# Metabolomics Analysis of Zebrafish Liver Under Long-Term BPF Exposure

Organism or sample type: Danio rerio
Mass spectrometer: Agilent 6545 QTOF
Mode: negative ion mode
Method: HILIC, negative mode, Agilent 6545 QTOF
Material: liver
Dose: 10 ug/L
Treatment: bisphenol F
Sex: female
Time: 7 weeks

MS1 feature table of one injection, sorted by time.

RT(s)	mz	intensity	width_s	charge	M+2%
14	85.0	3.2e2	19	-	-
29	495.0	3.2e2	12	-	-
29	129.0	3.1e2	14	-	-
37	87.0	4.2e2	4	-	-
42	136.0	4.1e2	19	-	-
42	343.1	3.2e2	11	-	-
42	256.2	2.7e2	7	-	-
44	258.9	4.5e2	15	-	-
44	101.0	3.3e2	16	-	-
45	485.1	3.7e2	14	-	-
47	89.0	2.8e2	9	-	-
49	232.9	3.2e2	11	-	-
50	143.1	4.6e2	14	-	-
52	93.0	3.6e2	43	-	-
53	171.1	2.9e2	20	-	-
56	353.2	4.4e2	4	-	-
56	765.5	3.5e2	4	-	-
56	381.2	2.9e2	9	-	-
57	315.1	3.4e2	5	-	-
58	897.6	4.1e2	11	-	-
58	459.3	3.8e2	5	-	-
58	297.3	3.7e2	5	-	-
58	424.2	3.3e2	4	-	-
58	238.1	2.6e2	13	-	-
59	125.9	4.3e2	17	-	-
59	97.0	4.0e2	15	-	-
59	265.2	3.9e2	6	-	-
59	313.2	2.9e2	7	-	-
60	621.4	4.5e2	4	-	-
60	440.2	3.4e2	5	-	-
61	267.2	4.1e2	8	-	-
62	266.6	3.5e2	7	-	-
62	239.2	3.2e2	4	-	-
62	239.1	2.8e2	7	-	-
62	223.0	2.6e2	5	-	-
65	874.6	4.3e2	5	-	-
65	716.5	3.6e2	4	-	-
66	336.1	4.3e2	5	-	-
70	245.0	4.0e2	9	-	-
73	518.3	3.8e2	5	-	-
75	290.1	4.1e2	9	-	-
75	264.1	3.7e2	6	-	-
75	381.2	3.5e2	6	-	-
77	171.1	2.8e2	8	-	-
78	296.1	3.9e2	5	-	-
82	140.1	4.3e2	10	-	-
84	208.9	3.3e2	10	-	-
86	562.9	2.9e2	12	-	-
94	75.0	4.1e2	11	-	-
94	171.1	4.1e2	5	-	-
95	284.3	3.4e2	9	-	-
95	89.0	3.0e2	10	-	-
97	92.0	4.1e2	13	-	-
99	150.0	4.5e2	139	-	-
99	213.0	3.9e2	11	-	-
99	426.8	2.8e2	4	-	-
101	81.0	2.7e2	9	-	-
102	788.5	3.7e2	8	-	-
102	804.6	3.6e2	10	-	-
102	851.6	3.1e2	10	-	-
102	852.6	2.8e2	7	-	-
103	842.5	4.6e2	13	-	-
103	764.5	4.3e2	9	-	-
103	883.5	4.3e2	9	-	-
103	168.1	3.6e2	9	-	-
103	848.6	3.5e2	5	-	-
103	891.6	3.4e2	9	-	-
104	553.3	4.2e2	8	-	-
104	966.0	3.9e2	128	-	-
104	265.1	3.7e2	10	-	-
104	381.2	3.5e2	12	-	-
104	834.5	3.2e2	7	-	-
104	864.5	2.7e2	8	-	-
105	198.0	4.6e2	8	-	-
105	529.3	4.3e2	10	-	-
106	326.2	3.2e2	10	-	-
108	114.0	3.9e2	5	-	-
109	241.1	3.5e2	7	-	-
113	125.9	3.4e2	35	-	-
114	357.1	3.7e2	5	-	-
114	81.0	3.5e2	14	-	-
119	154.9	3.0e2	4	-	-
121	180.0	4.1e2	4	-	-
122	272.9	4.4e2	109	-	-
123	171.1	3.1e2	36	-	-
126	105.9	3.5e2	29	-	-
128	175.0	3.8e2	8	-	-
129	127.0	4.0e2	8	-	-
129	161.0	3.9e2	8	-	-
129	485.1	2.8e2	14	-	-
130	238.1	3.8e2	7	-	-
132	330.1	3.9e2	13	-	-
138	232.9	2.9e2	7	-	-
139	124.0	4.5e2	6	-	-
140	154.9	3.9e2	23	-	-
140	173.0	2.6e2	7	-	-
146	81.0	3.0e2	12	-	-
152	405.1	2.7e2	13	-	-
153	236.0	3.6e2	15	-	-
154	256.2	3.2e2	8	-	-
157	171.1	2.9e2	10	-	-
157	125.9	2.4e2	10	-	-
160	256.2	2.8e2	7	-	-
162	254.0	4.1e2	20	-	-
163	217.1	4.1e2	8	-	-
163	188.1	3.6e2	10	-	-
164	256.2	3.6e2	13	-	-
166	329.1	3.4e2	10	-	-
166	395.0	3.4e2	11	-	-
169	312.1	4.1e2	13	-	-
169	448.0	4.0e2	11	-	-
169	340.0	3.8e2	10	-	-
171	196.0	3.1e2	6	-	-
171	71.0	2.9e2	7	-	-
174	343.1	3.8e2	20	-	-
174	81.0	3.3e2	19	-	-
176	85.0	3.3e2	32	-	-
176	294.1	2.6e2	4	-	-
176	171.1	2.6e2	13	-	-
177	258.9	3.8e2	80	-	-
179	212.0	3.8e2	16	-	-
182	256.2	3.3e2	12	-	-
183	384.0	4.2e2	14	-	-
184	370.0	3.1e2	10	-	-
185	221.1	2.7e2	8	-	-
186	198.0	3.9e2	11	-	-
188	305.0	4.3e2	12	-	-
189	93.0	4.5e2	114	-	-
189	178.0	3.4e2	10	-	-
189	284.3	3.2e2	79	-	-
190	171.1	3.0e2	9	-	-
192	462.2	3.7e2	10	-	-
193	376.1	2.8e2	6	-	-
194	250.1	4.3e2	19	-	-
195	85.0	3.5e2	11	-	-
195	314.1	3.2e2	13	-	-
195	322.1	2.7e2	12	-	-
196	154.9	3.2e2	50	-	-
197	256.2	3.3e2	10	-	-
197	238.1	2.3e2	7	-	-
198	400.1	4.3e2	18	-	-
198	389.1	3.0e2	10	-	-
199	297.2	4.5e2	58	-	-
200	351.0	3.1e2	7	-	-
201	410.1	2.8e2	9	-	-
204	125.9	2.9e2	33	-	-
205	141.0	3.3e2	12	-	-
209	105.9	3.4e2	15	-	-
210	369.1	3.1e2	22	-	-
211	85.0	2.9e2	11	-	-
215	87.0	4.0e2	8	-	-
216	81.0	3.0e2	30	-	-
217	216.1	4.5e2	34	-	-
217	143.1	4.5e2	8	-	-
221	143.1	4.6e2	4	-	-
223	87.0	3.6e2	16	-	-
224	966.0	2.9e2	4	-	-
228	102.0	2.6e2	10	-	-
230	71.0	4.4e2	16	-	-
232	184.1	3.3e2	20	-	-
236	356.1	4.4e2	11	-	-
237	125.9	3.6e2	10	-	-
238	173.0	3.1e2	11	-	-
239	256.1	2.5e2	7	-	-
240	140.1	2.7e2	7	-	-
242	966.0	3.4e2	14	-	-
243	134.1	3.8e2	8	-	-
244	126.0	4.2e2	11	-	-
245	501.2	3.9e2	4	-	-
246	242.1	4.5e2	12	-	-
248	769.3	4.3e2	5	-	-
249	101.1	2.9e2	23	-	-
249	239.1	2.7e2	8	-	-
250	535.2	4.5e2	6	-	-
250	470.2	4.3e2	6	-	-
257	538.2	3.9e2	6	-	-
258	966.0	2.6e2	13	-	-
260	514.7	4.6e2	5	-	-
260	105.9	2.8e2	14	-	-
262	131.1	3.6e2	7	-	-
264	501.7	4.4e2	7	-	-
265	560.9	4.5e2	167	-	-
265	336.1	4.1e2	18	-	-
265	194.9	3.7e2	14	-	-
267	141.0	3.0e2	24	-	-
268	256.1	3.7e2	21	-	-
271	325.0	3.3e2	11	-	-
274	218.0	4.4e2	4	-	-
274	313.1	4.3e2	4	-	-
274	184.1	2.9e2	9	-	-
275	149.0	4.0e2	8	-	-
275	159.1	3.8e2	6	-	-
275	157.1	3.7e2	77	-	-
276	115.1	4.5e2	13	-	-
276	87.0	3.3e2	11	-	-
278	101.0	2.9e2	18	-	-
281	115.1	4.5e2	5	-	-
281	290.0	2.8e2	4	-	-
283	169.9	4.0e2	7	-	-
283	158.0	3.5e2	10	-	-
284	366.1	3.6e2	8	-	-
284	92.0	3.6e2	22	-	-
285	87.0	3.8e2	6	-	-
286	560.9	3.4e2	6	-	-
286	101.0	4.2e2	23	-	-
286	169.1	4.0e2	6	-	-
287	327.0	4.4e2	4	-	-
287	187.1	4.1e2	4	-	-
287	138.0	3.3e2	6	-	-
288	237.1	4.1e2	26	-	-
289	187.0	4.3e2	9	-	-
290	143.1	4.5e2	42	-	-
290	157.1	4.3e2	15	-	-
294	330.9	3.5e2	5	-	-
294	248.1	3.5e2	8	-	-
294	966.0	2.4e2	14	-	-
295	312.9	4.1e2	8	-	-
295	136.9	3.4e2	4	-	-
296	92.9	4.3e2	6	-	-
296	256.1	3.1e2	11	-	-
296	85.0	2.5e2	6	-	-
297	136.9	4.6e2	6	-	-
298	318.1	4.1e2	4	-	-
299	140.1	3.9e2	22	-	-
303	85.0	4.1e2	30	-	-
304	327.1	3.1e2	5	-	-
305	309.0	3.5e2	8	-	-
305	101.1	3.2e2	12	-	-
306	157.1	3.6e2	18	-	-
308	184.1	4.5e2	77	-	-
308	161.0	3.8e2	10	-	-
309	272.9	3.2e2	7	-	-
311	215.1	4.6e2	35	-	-
311	169.1	4.1e2	12	-	-
311	237.1	4.1e2	27	-	-
311	336.9	3.0e2	8	-	-
312	88.0	4.6e2	8	-	-
314	117.0	2.9e2	9	-	-
314	311.2	2.6e2	10	-	-
315	250.1	4.3e2	7	-	-
315	560.9	3.8e2	53	-	-
315	189.0	3.8e2	26	-	-
315	287.1	3.0e2	4	-	-
315	105.9	2.3e2	10	-	-
317	175.0	3.4e2	16	-	-
319	116.0	3.8e2	11	-	-
320	269.1	4.5e2	7	-	-
320	101.1	3.3e2	18	-	-
322	211.0	3.6e2	4	-	-
322	254.0	3.1e2	10	-	-
324	315.1	3.6e2	6	-	-
326	190.0	4.5e2	9	-	-
326	157.1	3.4e2	8	-	-
327	293.2	3.7e2	54	-	-
331	377.1	3.7e2	4	-	-
332	377.0	4.0e2	7	-	-
332	214.1	3.5e2	6	-	-
334	402.0	4.2e2	8	-	-
334	188.0	3.6e2	6	-	-
334	85.0	3.3e2	12	-	-
338	571.2	4.2e2	4	-	-
338	157.1	3.9e2	24	-	-
338	486.1	3.3e2	6	-	-
341	95.0	3.8e2	10	-	-
341	206.0	3.4e2	10	-	-
342	282.0	3.1e2	11	-	-
343	158.0	3.9e2	7	-	-
343	228.1	3.3e2	5	-	-
343	81.0	2.9e2	20	-	-
344	105.9	3.5e2	10	-	-
345	201.0	4.0e2	20	-	-
346	101.0	4.3e2	69	-	-
346	806.1	3.4e2	4	-	-
346	293.2	3.3e2	15	-	-
347	190.0	3.5e2	15	-	-
347	541.1	2.9e2	7	-	-
348	140.1	4.0e2	37	-	-
348	360.0	3.4e2	17	-	-
349	229.0	4.0e2	12	-	-
349	117.0	3.7e2	19	-	-
349	237.1	2.9e2	18	-	-
350	190.1	3.0e2	4	-	-
351	111.0	3.5e2	14	-	-
351	187.1	2.4e2	5	-	-
352	215.1	4.5e2	24	-	-
352	141.0	3.3e2	11	-	-
353	169.1	3.1e2	13	-	-
354	345.1	4.5e2	5	-	-
356	172.0	4.3e2	5	-	-
356	191.1	4.2e2	7	-	-
362	87.0	2.9e2	6	-	-
364	630.1	2.9e2	5	-	-
367	626.1	3.9e2	6	-	-
367	112.0	3.5e2	10	-	-
368	302.1	3.3e2	8	-	-
370	631.1	3.9e2	5	-	-
373	108.0	3.7e2	7	-	-
373	121.0	2.7e2	10	-	-
379	105.9	4.0e2	45	-	-
380	97.0	4.0e2	36	-	-
380	165.0	3.5e2	8	-	-
382	207.0	3.7e2	5	-	-
382	255.0	3.4e2	7	-	-
383	146.0	4.1e2	8	-	-
387	481.2	4.0e2	4	-	-
388	143.1	3.7e2	33	-	-
392	157.1	3.7e2	20	-	-
392	114.0	3.6e2	7	-	-
392	293.2	3.3e2	22	-	-
392	560.9	3.2e2	26	-	-
392	267.1	2.7e2	6	-	-
395	466.1	4.1e2	4	-	-
395	263.1	3.1e2	8	-	-
397	683.2	4.3e2	5	-	-
399	97.0	2.6e2	9	-	-
400	143.1	4.1e2	86	-	-
404	635.1	3.4e2	4	-	-
408	969.2	4.6e2	5	-	-
410	89.0	4.3e2	22	-	-
413	321.1	4.6e2	6	-	-
413	516.2	4.5e2	5	-	-
415	87.0	3.2e2	12	-	-
415	101.1	2.4e2	12	-	-
416	193.0	4.6e2	5	-	-
416	83.0	3.6e2	6	-	-
416	145.0	3.5e2	6	-	-
416	85.0	2.6e2	10	-	-
421	157.1	4.0e2	12	-	-
421	560.9	3.1e2	34	-	-
423	365.1	4.5e2	6	-	-
426	143.1	3.1e2	17	-	-
428	96.0	3.1e2	15	-	-
430	557.1	4.2e2	8	-	-
431	193.0	3.2e2	6	-	-
432	105.9	4.1e2	29	-	-
432	177.0	3.7e2	7	-	-
432	191.0	2.7e2	9	-	-
433	675.2	3.9e2	5	-	-
437	101.1	2.4e2	8	-	-
442	190.0	3.3e2	7	-	-
443	714.2	2.8e2	5	-	-
446	281.1	4.5e2	18	-	-
447	143.1	3.1e2	12	-	-
448	162.1	3.4e2	13	-	-
451	115.1	4.2e2	49	-	-
452	560.9	2.6e2	18	-	-
454	176.9	3.5e2	6	-	-
455	157.1	3.4e2	23	-	-
455	85.0	2.8e2	19	-	-
456	390.9	4.2e2	5	-	-
457	305.0	4.5e2	6	-	-
459	322.0	4.4e2	6	-	-
459	455.0	3.5e2	4	-	-
460	175.0	3.1e2	8	-	-
461	467.0	3.5e2	4	-	-
464	87.0	3.8e2	21	-	-
465	763.2	4.4e2	16	-	-
468	535.0	3.9e2	5	-	-
476	121.0	3.0e2	4	-	-
481	554.1	3.4e2	5	-	-
481	426.0	2.9e2	7	-	-
485	445.0	4.0e2	6	-	-
485	157.1	2.7e2	8	-	-
490	101.1	2.6e2	8	-	-
491	85.0	2.7e2	8	-	-
492	250.0	3.6e2	6	-	-
493	166.1	3.0e2	16	-	-
497	372.0	4.5e2	7	-	-
500	191.0	3.5e2	7	-	-
500	157.1	2.8e2	13	-	-
501	83.0	4.3e2	26	-	-
506	175.0	3.2e2	20	-	-
506	143.1	3.1e2	11	-	-
508	154.9	2.9e2	5	-	-
511	96.0	4.2e2	27	-	-
511	293.2	3.4e2	17	-	-
512	442.0	4.6e2	10	-	-
518	167.0	3.5e2	7	-	-
522	604.1	4.0e2	6	-	-
529	374.8	4.0e2	4	-	-
530	338.8	3.9e2	5	-	-
530	300.9	3.5e2	6	-	-
531	358.8	4.2e2	7	-	-
533	184.9	4.1e2	6	-	-
533	222.9	3.9e2	8	-	-
534	140.9	4.4e2	10	-	-
535	166.9	4.0e2	7	-	-
537	326.9	3.7e2	5	-	-
538	601.0	3.5e2	5	-	-
549	157.1	3.2e2	7	-	-
551	522.0	3.5e2	16	-	-
552	143.1	2.9e2	10	-	-
555	97.0	3.7e2	27	-	-
566	143.1	3.1e2	13	-	-
573	174.0	2.4e2	9	-	-
580	81.0	4.1e2	45	-	-
582	145.0	3.4e2	22	-	-
582	166.1	2.9e2	7	-	-
583	157.1	3.6e2	19	-	-
584	143.1	3.4e2	15	-	-
